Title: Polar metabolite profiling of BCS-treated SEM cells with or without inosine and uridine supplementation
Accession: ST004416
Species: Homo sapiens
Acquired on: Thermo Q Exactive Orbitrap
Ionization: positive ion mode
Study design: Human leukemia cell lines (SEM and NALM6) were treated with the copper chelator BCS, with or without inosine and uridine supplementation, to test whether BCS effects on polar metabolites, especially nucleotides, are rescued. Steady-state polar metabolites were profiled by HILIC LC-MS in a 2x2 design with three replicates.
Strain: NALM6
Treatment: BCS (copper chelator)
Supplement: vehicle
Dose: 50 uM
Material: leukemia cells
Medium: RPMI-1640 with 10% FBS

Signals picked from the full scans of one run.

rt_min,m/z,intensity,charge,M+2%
8.38,310.039,1.6e5,-,-
8.40,134.058,5.2e5,-,-
8.40,251.095,2.2e5,-,-
8.40,306.129,1.8e5,-,-
8.40,152.049,1.6e5,-,-
8.42,98.984,5.8e5,-,-
8.42,416.066,3.2e5,-,-
8.42,492.114,2.6e5,-,-
8.42,214.071,2.3e5,-,-
8.42,176.055,2.1e5,-,-
8.42,70.029,1.3e5,-,-
8.44,175.071,1.1e6,-,-
8.44,184.007,7.5e5,-,-
8.44,281.061,3.0e5,-,-
8.46,384.114,7.1e5,-,-
8.46,507.113,5.1e5,-,-
8.46,102.128,3.3e5,-,-
8.46,120.044,2.7e5,-,-
8.46,227.102,1.9e5,-,-
8.46,130.062,1.7e5,-,-
8.48,155.042,1.1e6,-,-
8.48,131.047,1.1e6,-,-
8.48,227.114,5.6e5,-,-
8.48,551.073,5.6e5,-,-
8.48,472.129,3.9e5,-,-
8.48,394.105,2.6e5,-,-
8.48,498.109,2.0e5,-,-
8.50,95.013,1.0e6,-,-
8.50,184.141,9.6e5,-,-
8.50,375.040,8.0e5,-,-
8.50,273.075,2.5e5,-,-
8.50,167.082,2.2e5,-,-
8.51,219.097,7.3e5,-,-
8.51,172.060,5.2e5,-,-
8.51,89.055,4.1e5,-,-
8.51,331.069,4.1e5,-,-
8.51,355.068,3.6e5,-,-
8.51,368.091,3.0e5,-,-
8.53,98.984,6.5e5,-,-
8.53,80.049,4.8e5,-,-
